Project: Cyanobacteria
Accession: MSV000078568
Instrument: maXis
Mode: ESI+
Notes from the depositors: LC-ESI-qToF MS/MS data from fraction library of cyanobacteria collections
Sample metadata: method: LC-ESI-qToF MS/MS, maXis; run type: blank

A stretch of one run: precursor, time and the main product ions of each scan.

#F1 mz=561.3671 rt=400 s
(135.0492,27)
(217.1109,28)
(220.9368,28)
(226.9502,37)
(263.9265,28)
(273.1525,32)
(283.2633,36)
(288.9181,75)
(293.1752,100)
(305.8294,30)
(305.9095,37)
(319.1695,36)
(324.2239,35)
(356.9168,29)
(395.9016,27)
(412.2025,27)
(447.1115,27)
(501.0875,31)
(528.4987,29)
(558.2750,42)
(558.4531,27)
(559.3786,47)

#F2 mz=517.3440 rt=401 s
(155.0115,66)
(158.9638,74)
(227.1174,62)
(293.1588,62)
(302.9022,66)
(318.8883,78)
(325.2385,63)
(396.8571,55)
(408.8593,58)
(417.1911,58)
(421.1598,58)
(428.1934,57)
(429.1864,60)
(473.1062,55)
(476.0240,88)
(477.1536,62)
(485.2738,57)
(489.9321,62)
(495.2060,75)
(497.0988,68)
(507.4959,66)
(515.2817,100)

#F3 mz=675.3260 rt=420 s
(158.9665,9)
(215.1025,8)
(226.9528,8)
(233.0829,12)
(250.1597,7)
(261.2177,7)
(270.1512,7)
(349.1774,100)
(350.1817,35)
(351.1949,16)
(367.1826,8)
(369.9718,15)
(382.2217,7)
(385.1844,7)
(497.1216,10)
(540.9240,7)
(593.7552,8)
(597.7676,7)
(607.7939,9)
(615.1463,7)
(629.7438,7)
(639.1077,8)

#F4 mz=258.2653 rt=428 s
(115.0405,61)
(129.0917,72)
(147.0224,70)
(165.1602,64)
(181.9596,61)
(188.9928,94)
(193.0776,84)
(217.1169,67)
(219.1090,64)
(226.0484,58)
(239.1225,59)
(240.2749,56)
(253.1053,67)
(256.2644,100)
(256.2964,52)

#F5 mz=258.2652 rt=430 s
(93.0728,53)
(109.1018,51)
(113.1338,76)
(128.1437,60)
(140.1406,54)
(179.9598,50)
(186.7778,53)
(188.0283,64)
(189.0229,68)
(189.1653,69)
(189.9818,63)
(198.9370,64)
(219.0979,100)
(233.9164,76)
(240.2657,54)
(249.0249,89)
(256.1477,49)
(256.2115,74)
(256.2660,51)

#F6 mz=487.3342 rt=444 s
(55.0508,36)
(90.9991,50)
(190.9014,47)
(201.0473,53)
(237.0675,44)
(250.1687,42)
(288.9142,100)
(300.9205,40)
(363.0104,50)
(365.1385,59)
(375.8355,39)
(377.2221,69)
(378.2239,47)
(398.2010,39)
(401.1672,40)
(418.8795,45)
(430.1804,43)
(451.7560,59)
(451.7856,60)
(452.7548,40)
(485.2935,86)
(485.3560,47)

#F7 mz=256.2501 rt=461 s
(71.9303,92)
(135.0790,87)
(137.1198,88)
(139.9919,92)
(165.0786,100)
(169.9520,92)
(178.9889,81)
(179.1060,87)
(189.1620,85)
(195.1400,69)
(200.1197,83)
(203.0927,69)
(215.8748,87)
(222.1480,88)
(223.0536,67)
(226.1286,79)
(231.0633,75)
(232.9367,79)
(233.9432,75)
(239.1281,94)
(239.1558,69)
(250.0491,87)

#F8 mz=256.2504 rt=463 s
(111.0834,76)
(114.0946,74)
(119.0950,96)
(121.0270,82)
(123.0364,82)
(125.1002,84)
(133.0446,78)
(144.0142,76)
(170.9292,80)
(179.9703,90)
(182.9784,78)
(188.2219,100)
(189.1608,86)
(191.0585,82)
(198.1740,78)
(199.8473,86)
(203.9874,94)
(207.1777,74)
(212.9900,80)
(213.9903,74)
(214.2145,80)
(254.2431,98)

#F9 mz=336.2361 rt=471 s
(109.1118,15)
(135.0015,14)
(156.1383,14)
(165.0912,12)
(178.1191,12)
(182.1201,11)
(191.1790,13)
(195.0843,15)
(222.8781,13)
(224.1270,100)
(225.1332,14)
(227.0901,16)
(235.1255,13)
(238.2209,12)
(317.7410,13)
(328.8082,12)
(332.8189,12)
(333.2075,11)

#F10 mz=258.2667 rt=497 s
(97.9701,84)
(103.0738,80)
(109.1018,84)
(131.9588,73)
(151.1093,84)
(161.0914,78)
(163.1105,76)
(173.9661,76)
(179.9678,88)
(185.0465,92)
(188.9873,96)
(199.0577,88)
(200.9691,96)
(203.8910,76)
(207.1721,71)
(215.9192,100)
(219.0920,71)
(244.0470,76)
(256.2652,55)

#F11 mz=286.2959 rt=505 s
(111.1129,17)
(151.0728,23)
(156.8709,20)
(157.9746,27)
(164.0784,17)
(201.0283,17)
(201.1383,17)
(210.1333,27)
(220.9402,23)
(234.1388,18)
(240.2320,21)
(241.0377,18)
(243.9043,17)
(268.3074,16)
(269.1941,23)
(269.9325,20)
(271.2092,24)
(284.2952,100)

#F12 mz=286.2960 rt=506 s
(140.1030,35)
(207.1035,32)
(207.8833,38)
(207.9895,25)
(220.9377,30)
(227.0761,27)
(240.2350,30)
(244.2307,27)
(246.0036,24)
(261.1441,25)
(267.1148,40)
(267.2807,24)
(269.3062,24)
(284.2968,100)

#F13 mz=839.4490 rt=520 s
(158.9681,15)
(218.9206,20)
(226.9507,53)
(270.9914,19)
(288.9619,15)
(297.9622,19)
(329.0211,34)
(430.9148,21)
(440.8708,16)
(447.3085,23)
(470.3265,15)
(482.3318,22)
(498.8972,47)
(555.2685,16)
(583.2495,100)
(584.2732,15)
(584.3690,16)
(611.2838,20)
(637.8241,15)
(779.7159,15)
(835.4999,19)
(837.5372,19)

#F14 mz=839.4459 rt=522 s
(123.1134,21)
(158.9619,30)
(210.9640,16)
(220.9346,17)
(226.9535,34)
(291.7118,17)
(294.9328,16)
(301.1964,20)
(362.9112,17)
(394.8913,18)
(430.9065,17)
(527.2169,16)
(527.3265,19)
(530.8514,19)
(561.2731,19)
(575.5258,29)
(583.2515,100)
(584.2619,37)
(598.1064,15)
(613.4525,16)
(617.4913,26)
(702.8626,17)

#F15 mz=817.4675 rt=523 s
(90.9784,25)
(226.9504,100)
(275.8102,22)
(279.2350,21)
(313.2784,22)
(325.2346,23)
(341.0539,27)
(353.2680,31)
(376.2263,21)
(452.9718,20)
(481.3020,29)
(496.5673,21)
(509.8980,22)
(539.2869,21)
(550.8516,21)
(579.2828,38)
(591.4974,55)
(592.4951,59)
(593.4980,44)
(623.1192,24)
(774.7408,21)
(815.5056,43)

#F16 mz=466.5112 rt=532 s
(111.0457,57)
(135.0539,61)
(162.9940,44)
(194.1271,61)
(225.0799,56)
(226.9451,60)
(252.8584,54)
(262.9254,59)
(270.9272,48)
(331.1773,56)
(336.7563,62)
(351.1988,51)
(401.2857,55)
(403.0977,48)
(419.1820,45)
(426.1663,54)
(427.1611,61)
(432.2395,55)
(450.8565,45)
(463.7816,46)
(464.2746,45)
(464.3087,100)

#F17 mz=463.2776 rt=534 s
(188.0529,83)
(219.0921,94)
(317.0472,89)
(371.2671,81)
(404.2855,79)
(430.2813,100)
(461.2926,55)
(461.3532,81)

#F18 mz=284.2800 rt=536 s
(88.0973,74)
(93.0689,54)
(102.0947,100)
(116.1103,58)
(118.1306,53)
(130.1249,68)
(137.1389,64)
(144.1625,79)
(155.1060,49)
(164.9385,56)
(170.1497,74)
(202.9118,69)
(207.1349,51)
(221.8165,60)
(238.1419,57)
(242.1388,85)
(264.2729,57)
(268.2967,58)
(282.2814,57)

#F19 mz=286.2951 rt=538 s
(129.1662,3)
(130.1224,4)
(134.1049,4)
(140.9544,4)
(144.1384,4)
(148.0448,5)
(165.1760,4)
(173.0877,4)
(179.1515,5)
(201.9573,3)
(209.1905,4)
(220.9347,7)
(221.0285,5)
(243.2329,5)
(247.1282,4)
(251.8781,6)
(261.7260,5)
(268.2949,4)
(269.1347,3)
(271.2480,4)
(283.6988,4)
(284.2961,100)

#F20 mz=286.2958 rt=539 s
(129.0916,11)
(158.1170,12)
(165.1275,14)
(170.1910,14)
(195.1849,16)
(202.0026,16)
(208.1356,16)
(220.9365,9)
(229.2221,13)
(244.8808,11)
(263.8587,14)
(268.2638,10)
(268.3054,10)
(284.2953,100)

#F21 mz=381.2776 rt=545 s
(135.0470,58)
(150.0227,75)
(174.9467,75)
(213.9032,55)
(251.2566,58)
(301.2218,60)
(313.2140,66)
(314.2115,52)
(350.7776,66)
(365.3547,70)
(366.3673,57)
(378.2868,54)
(379.0304,63)
(379.1970,100)
(379.2900,84)

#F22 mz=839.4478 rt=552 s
(159.9692,14)
(182.9703,16)
(226.9524,100)
(262.9187,32)
(273.1782,14)
(289.9104,16)
(294.9404,17)
(302.1824,15)
(304.0049,13)
(430.9147,28)
(538.3626,13)
(555.2124,22)
(561.9063,13)
(583.2463,51)
(584.2526,28)
(611.2879,17)
(614.8154,13)
(617.4683,16)
(624.8638,15)
(642.1601,14)
(702.8630,24)
(791.1735,17)

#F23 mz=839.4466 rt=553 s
(226.9521,51)
(242.9330,22)
(275.1764,20)
(284.9680,19)
(294.9343,21)
(329.0302,21)
(430.9092,29)
(499.9042,20)
(525.7902,20)
(566.8939,28)
(567.8912,21)
(583.2518,100)
(584.2513,22)
(585.2346,31)
(595.2024,21)
(611.2804,21)
(612.3027,35)
(770.8613,27)
(794.2964,23)
(835.4657,19)
(836.5254,20)
(837.5909,30)

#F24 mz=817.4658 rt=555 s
(151.0338,12)
(172.1156,13)
(226.9516,25)
(268.8484,12)
(277.1445,14)
(309.2752,16)
(341.0658,12)
(353.2656,23)
(408.9415,12)
(455.2631,14)
(486.8379,13)
(580.2868,14)
(591.4965,100)
(592.4958,17)
(595.5380,13)
(612.4560,13)
(708.7092,12)
(738.8030,17)
(768.4131,12)
(776.5775,12)
(813.4537,12)
(815.5269,29)

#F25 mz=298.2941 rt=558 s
(102.0938,6)
(124.0518,8)
(128.9379,8)
(152.1164,10)
(196.2122,7)
(221.9141,7)
(238.2492,8)
(256.2633,100)
(257.2650,24)
(258.2860,12)
(280.2435,7)
(294.9132,8)

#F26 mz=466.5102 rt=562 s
(135.0519,63)
(155.0097,86)
(283.1905,100)
(305.0826,75)
(315.1548,68)
(358.1484,70)
(463.2642,78)
(463.3928,63)
(464.2757,73)

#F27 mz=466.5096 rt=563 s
(226.9540,43)
(235.1326,33)
(242.1699,54)
(242.2839,32)
(283.1734,33)
(288.9224,31)
(299.0120,31)
(365.1382,32)
(379.8409,39)
(398.8976,32)
(411.8235,32)
(425.2243,39)
(426.2242,32)
(428.3758,36)
(439.3109,35)
(443.1862,34)
(446.0608,37)
(463.2731,71)
(463.7874,100)
(464.2751,54)
(464.3051,67)

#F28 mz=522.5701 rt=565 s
(158.9615,22)
(162.9153,27)
(173.1508,28)
(270.3134,28)
(284.2996,25)
(288.9195,21)
(320.8704,100)
(323.2038,24)
(366.1083,25)
(386.9680,26)
(416.2697,28)
(425.4518,29)
(429.7565,24)
(451.7657,21)
(479.0040,21)
(489.3431,28)
(519.3884,24)
(519.6107,21)
(519.7740,32)
(520.3051,21)
(520.8499,25)
(521.0089,31)

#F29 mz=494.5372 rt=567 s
(220.9382,39)
(226.9516,97)
(242.2878,55)
(268.3100,57)
(281.8221,51)
(288.9212,100)
(292.9212,61)
(424.2135,45)
(437.2124,62)
(451.2334,82)
(463.2639,78)
(469.8115,35)
(491.7945,49)
(492.3022,52)
(492.4170,52)
(492.5549,99)

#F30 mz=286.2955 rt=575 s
(82.9519,73)
(90.9823,60)
(136.0573,40)
(177.1596,44)
(204.8556,49)
(216.9177,41)
(218.9125,40)
(220.9415,55)
(224.1525,37)
(240.2319,41)
(244.8936,46)
(268.2577,43)
(283.6960,43)
(284.2935,100)

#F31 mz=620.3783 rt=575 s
(52.9770,65)
(161.0638,75)
(177.1066,61)
(200.9492,46)
(220.9372,63)
(288.9257,50)
(371.4131,50)
(424.8948,45)
(445.9179,53)
(456.8222,58)
(463.1222,46)
(484.2848,54)
(504.7302,51)
(524.5767,47)
(555.8568,49)
(584.3854,50)
(600.5891,62)
(609.4543,62)
(617.3556,46)
(617.8799,74)
(617.9338,100)
(618.4313,92)

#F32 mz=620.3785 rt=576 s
(137.1042,47)
(158.9607,39)
(200.9608,54)
(226.9502,57)
(263.1197,40)
(309.1212,59)
(336.2607,39)
(341.3525,44)
(362.9059,44)
(364.9105,39)
(421.2636,45)
(469.9362,41)
(484.8507,38)
(540.7960,44)
(551.8250,57)
(584.8817,39)
(608.9247,42)
(610.4160,45)
(616.8770,56)
(617.4089,70)
(617.9291,86)
(618.4410,100)

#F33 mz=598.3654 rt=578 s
(133.0838,65)
(216.9257,70)
(254.8818,58)
(312.3202,53)
(333.1798,61)
(350.9418,57)
(362.9130,52)
(423.8977,52)
(425.3933,52)
(430.8987,64)
(430.9257,56)
(461.2525,73)
(462.8824,56)
(562.3650,100)
(563.4132,60)
(564.3679,53)
(572.8817,52)
(580.5813,53)
(588.4067,65)
(595.4658,56)
(595.9128,94)
(596.6179,56)

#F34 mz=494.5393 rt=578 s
(155.0962,56)
(220.9283,41)
(226.9497,76)
(249.1884,42)
(259.1027,50)
(263.1226,39)
(270.3087,43)
(288.0300,43)
(288.9235,74)
(362.9296,41)
(452.7902,50)
(471.7917,42)
(485.6873,50)
(492.5465,100)

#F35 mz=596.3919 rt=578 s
(158.9592,81)
(177.1172,94)
(184.8842,77)
(196.1094,100)
(220.9342,77)
(226.9509,85)
(265.9873,70)
(271.2026,74)
(277.1739,75)
(283.2772,79)
(313.2705,77)
(347.2309,74)
(363.2012,85)
(371.1677,72)
(424.3076,75)
(430.9109,100)
(457.2860,72)
(458.8407,83)
(461.1157,89)
(559.2968,94)
(587.4050,98)
(594.3322,70)

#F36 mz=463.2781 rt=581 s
(124.1450,49)
(158.9641,49)
(184.8814,56)
(206.8915,51)
(214.2584,49)
(226.9619,100)
(242.2786,61)
(259.9168,56)
(261.0796,53)
(304.9150,51)
(373.2023,53)
(384.9817,52)
(461.2521,49)

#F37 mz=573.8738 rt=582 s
(166.0906,58)
(173.1560,49)
(226.9500,90)
(246.8657,48)
(249.1819,65)
(252.1217,48)
(288.9212,56)
(303.8942,48)
(341.2929,51)
(402.2950,51)
(430.9083,47)
(437.2523,62)
(439.2438,47)
(440.7508,52)
(441.2899,56)
(453.0444,61)
(481.2760,47)
(505.3381,51)
(565.3986,77)
(565.8956,100)
(571.3389,53)
(571.4190,47)

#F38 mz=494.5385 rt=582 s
(111.0770,31)
(177.1168,50)
(226.9494,100)
(270.3243,30)
(282.8914,33)
(294.9471,53)
(302.1788,32)
(318.7854,36)
(337.8524,31)
(357.8835,32)
(373.2055,29)
(385.2427,33)
(405.7787,29)
(417.3091,37)
(424.2533,34)
(429.1783,29)
(453.3568,29)
(453.4712,29)
(456.8339,32)
(456.9956,29)
(472.8034,30)
(492.2905,31)

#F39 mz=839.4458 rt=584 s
(158.9641,18)
(226.9518,100)
(239.2424,17)
(313.2788,17)
(329.0250,19)
(362.9227,38)
(421.7894,19)
(430.9120,48)
(449.3362,17)
(498.8980,19)
(555.2278,29)
(566.8892,48)
(583.2519,40)
(584.2503,22)
(585.2518,17)
(617.5005,26)
(634.8678,21)
(669.9039,16)
(702.8558,32)
(770.8488,21)
(771.4628,17)
(837.6861,16)

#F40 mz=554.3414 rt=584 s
(135.1047,33)
(184.8866,32)
(226.9541,31)
(265.1760,34)
(323.2213,34)
(329.6901,39)
(333.1865,43)
(353.1107,33)
(362.9352,34)
(442.9383,32)
(464.5187,37)
(486.8583,33)
(538.4735,41)
(543.3706,44)
(543.8671,41)
(551.3432,76)
(551.4868,37)
(551.5288,41)
(551.8295,40)
(551.8831,50)
(552.3588,100)
(552.5248,33)

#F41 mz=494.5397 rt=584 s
(158.9648,100)
(166.1571,34)
(184.8929,38)
(220.9339,50)
(226.9560,38)
(242.2800,29)
(249.1534,43)
(283.1896,50)
(288.9272,50)
(289.9138,38)
(294.9439,51)
(305.9408,47)
(343.1371,37)
(356.8340,36)
(363.7963,36)
(372.8445,41)
(458.2092,33)
(473.2279,36)
(492.2959,23)
(492.5574,50)

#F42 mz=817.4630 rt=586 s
(90.9861,19)
(151.0067,18)
(158.9674,18)
(159.9619,19)
(167.9735,19)
(226.9516,38)
(242.9262,33)
(327.1480,20)
(353.2646,24)
(430.9045,23)
(518.7721,19)
(536.2738,19)
(543.9191,19)
(546.9356,23)
(591.4952,100)
(592.4945,58)
(593.5049,33)
(611.8298,19)
(618.8549,18)
(681.1280,18)
(813.5069,21)
(815.5172,54)

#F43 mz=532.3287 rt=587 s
(117.0925,59)
(188.1048,73)
(226.9523,93)
(262.8611,46)
(333.2234,57)
(337.1074,58)
(378.8369,47)
(380.2327,70)
(391.2000,49)
(395.2268,53)
(453.7923,49)
(465.2165,77)
(469.8018,53)
(511.7653,52)
(521.8591,48)
(522.3820,65)
(529.3636,100)
(529.4125,56)
(529.8135,53)
(529.8821,48)
(530.3324,48)
(530.3795,62)

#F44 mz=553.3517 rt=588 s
(140.9595,73)
(145.0960,65)
(220.9402,68)
(221.0497,74)
(280.3173,63)
(312.2886,73)
(327.2309,61)
(351.8821,61)
(362.9586,90)
(371.1639,76)
(386.8391,60)
(407.2444,79)
(420.8792,61)
(430.9253,63)
(441.2946,74)
(454.3713,65)
(465.2191,65)
(471.9093,61)
(489.1586,69)
(550.6361,73)
(551.3421,100)
(551.5906,60)

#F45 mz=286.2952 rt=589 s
(103.0739,64)
(113.1381,53)
(115.9689,53)
(121.0995,58)
(135.1165,53)
(136.1212,51)
(144.1004,52)
(149.9545,47)
(152.0749,52)
(164.1523,62)
(187.1690,62)
(201.0029,61)
(215.0517,49)
(215.2006,53)
(231.8877,56)
(248.2563,60)
(268.2936,86)
(282.9926,65)
(284.2072,67)
(284.2982,100)
(284.3322,97)

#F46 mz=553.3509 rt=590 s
(197.0665,40)
(210.1131,37)
(214.1569,50)
(215.0605,32)
(235.1418,31)
(259.1027,40)
(263.1194,34)
(313.2670,37)
(365.1762,37)
(420.9037,59)
(430.9179,36)
(482.2593,30)
(511.7474,47)
(519.9968,33)
(525.2973,40)
(528.2892,30)
(534.5562,35)
(543.3939,41)
(550.2827,34)
(550.6210,24)
(551.3547,100)

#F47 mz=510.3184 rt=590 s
(107.0104,25)
(194.9378,24)
(226.9496,40)
(271.0815,30)
(323.2228,35)
(336.2529,28)
(359.2788,24)
(376.8254,25)
(378.8215,31)
(403.8057,28)
(406.9070,23)
(453.8029,31)
(455.7892,22)
(470.0779,25)
(491.0002,23)
(499.3584,31)
(499.8359,23)
(500.8568,35)
(508.3046,30)
(508.3495,23)
(508.4482,26)
(508.5827,100)

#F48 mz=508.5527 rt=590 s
(133.0838,66)
(166.0933,62)
(212.2069,52)
(238.9505,53)
(244.7940,58)
(254.1420,60)
(276.1709,57)
(301.1875,50)
(329.1851,49)
(329.2356,50)
(358.7772,45)
(371.1698,58)
(373.2095,63)
(388.7595,48)
(429.1465,42)
(439.1461,38)
(452.1722,42)
(475.3265,66)
(498.8723,55)
(499.3391,100)
(500.3447,47)
(506.5069,41)

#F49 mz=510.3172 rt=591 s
(135.0562,29)
(161.0788,17)
(168.1824,23)
(221.0435,18)
(232.1270,25)
(242.9260,23)
(265.1568,25)
(327.1873,19)
(371.1684,23)
(391.1958,18)
(471.8007,26)
(487.7945,19)
(499.3653,19)
(499.8591,20)
(500.8697,25)
(507.3372,48)
(507.6178,18)
(507.8600,20)
(508.3220,19)
(508.3717,44)
(508.5436,17)
(508.5839,100)

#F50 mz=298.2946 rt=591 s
(50.0589,100)
(156.0990,85)
(182.8978,82)
(184.8889,82)
(256.2624,78)
(258.2798,69)
(264.2081,89)
(273.1856,72)

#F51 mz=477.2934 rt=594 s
(153.0531,38)
(154.0634,35)
(218.9271,45)
(361.8709,40)
(365.1966,36)
(366.2111,40)
(411.1168,39)
(415.3201,37)
(421.2872,48)
(474.8143,45)
(475.3260,100)

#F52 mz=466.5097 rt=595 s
(143.0294,56)
(144.0762,49)
(184.8919,53)
(214.2522,47)
(223.1311,53)
(227.9490,45)
(242.2861,100)
(243.9471,45)
(252.8770,71)
(327.9359,47)
(339.6655,47)
(342.1385,44)
(362.1883,45)
(369.1641,54)
(397.0028,62)
(428.4282,47)
(439.3305,56)
(453.0939,58)
(453.9416,53)
(457.3231,69)
(463.2770,73)
(463.7765,48)

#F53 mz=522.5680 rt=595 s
(129.9884,69)
(184.8906,54)
(221.9198,76)
(252.8928,71)
(270.3145,66)
(310.2547,63)
(318.8812,51)
(318.9736,72)
(320.8593,54)
(384.9614,65)
(388.8486,85)
(437.1225,57)
(437.2224,56)
(479.2252,54)
(480.1013,54)
(488.3445,100)
(488.8315,59)
(489.3465,57)
(503.3348,62)
(507.4151,54)
(513.9273,93)
(520.5925,62)

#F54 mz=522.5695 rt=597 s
(184.8892,44)
(186.8890,47)
(193.0883,43)
(214.1590,51)
(226.9556,56)
(270.3112,56)
(312.2315,50)
(315.9101,47)
(320.8624,66)
(379.6887,50)
(381.3036,47)
(417.7361,42)
(456.8381,44)
(478.8420,42)
(479.9793,46)
(482.9969,45)
(485.8002,47)
(487.2884,44)
(488.3235,100)
(488.8316,51)
(520.3132,46)
(520.8262,51)

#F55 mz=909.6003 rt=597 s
(191.0721,40)
(226.9520,100)
(294.9412,32)
(431.7632,26)
(494.5597,30)
(498.9194,28)
(504.1345,28)
(566.8861,26)
(581.5249,30)
(631.2474,27)
(634.8798,42)
(702.8604,38)
(718.2645,28)
(838.8595,40)
(839.4838,70)
(840.5060,27)
(840.5781,26)
(841.4869,30)
(842.5033,40)
(906.7382,30)
(907.4787,74)
(907.5953,27)

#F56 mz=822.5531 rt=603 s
(129.9862,61)
(140.9591,50)
(158.9613,100)
(226.9583,52)
(285.0176,59)
(430.9199,64)
(457.8340,49)
(499.9117,59)
(530.1786,52)
(531.5359,62)
(549.3105,51)
(582.3026,59)
(592.5155,81)
(593.5193,57)
(594.5356,50)
(695.3633,57)
(705.4835,55)
(755.8779,53)
(756.5778,64)
(818.5137,83)
(819.5000,92)
(820.5112,53)

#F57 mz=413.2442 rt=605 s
(189.0143,32)
(193.1656,35)
(220.9335,33)
(222.9199,27)
(232.1537,28)
(283.3299,25)
(301.1417,80)
(306.8984,28)
(334.3058,23)
(371.1509,25)
(410.4724,100)
(411.2328,25)
(411.2808,25)
(411.4783,19)

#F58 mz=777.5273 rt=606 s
(226.9511,100)
(304.9039,46)
(306.8879,45)
(336.1314,51)
(345.1487,64)
(376.7353,52)
(389.2017,59)
(394.9393,59)
(411.3821,51)
(442.8664,48)
(456.8548,45)
(495.3032,47)
(502.9328,45)
(510.8541,46)
(523.4908,55)
(535.2632,56)
(583.8352,58)
(640.4758,64)
(643.1077,48)
(758.7143,51)
(775.5126,54)
(775.6702,47)

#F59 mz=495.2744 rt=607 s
(157.0876,10)
(158.9627,27)
(226.9519,100)
(238.9654,10)
(270.3169,12)
(294.9416,12)
(312.3160,10)
(321.2920,10)
(326.3883,11)
(341.9804,11)
(357.1473,14)
(360.3182,15)
(360.3464,10)
(362.9280,14)
(371.8997,10)
(381.3000,10)
(430.9136,16)
(435.2192,11)
(453.7831,12)
(492.5487,14)
(493.2307,15)
(493.5528,11)

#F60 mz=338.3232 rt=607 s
(109.1079,19)
(114.0903,30)
(121.0971,17)
(128.1033,18)
(135.1162,17)
(137.1317,25)
(139.1160,22)
(142.1251,20)
(163.9939,29)
(168.1486,18)
(169.8562,17)
(185.1708,18)
(195.1848,21)
(207.2063,17)
(212.1949,32)
(221.2268,19)
(226.2128,16)
(254.2439,17)
(296.3057,22)
(303.3053,100)
(321.3148,78)
(322.3208,22)

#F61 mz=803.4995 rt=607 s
(107.9634,4)
(137.1438,5)
(171.0113,4)
(195.0015,4)
(226.9498,7)
(265.9738,4)
(283.0259,4)
(301.1412,10)
(329.2494,5)
(362.9351,5)
(408.7429,4)
(410.4682,6)
(413.2660,100)
(414.1928,4)
(414.2684,42)
(430.9190,6)
(454.3045,6)
(466.5497,4)
(523.3777,4)
(636.9509,4)
(800.4877,4)
(803.4903,5)

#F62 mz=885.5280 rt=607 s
(226.9548,14)
(268.3061,8)
(294.9370,6)
(353.1555,6)
(363.7318,7)
(410.4704,7)
(413.2645,22)
(414.2699,7)
(415.2776,9)
(432.2888,6)
(494.5733,16)
(495.2993,100)
(495.5670,8)
(496.3050,21)
(497.2962,10)
(499.7830,6)
(531.3023,7)
(560.9584,9)
(591.2540,6)
(604.8828,7)
(678.9122,6)
(882.5530,6)

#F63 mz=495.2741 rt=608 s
(165.0919,9)
(172.8655,8)
(185.1360,9)
(226.9516,100)
(233.0833,11)
(242.2876,9)
(270.3119,11)
(271.3174,8)
(294.9532,21)
(314.9636,9)
(345.8268,11)
(353.1187,11)
(353.2197,9)
(362.9312,15)
(377.6680,9)
(408.9851,10)
(437.2401,8)
(460.3040,9)
(492.3062,11)
(493.3031,12)
(493.4672,10)
(493.5581,15)
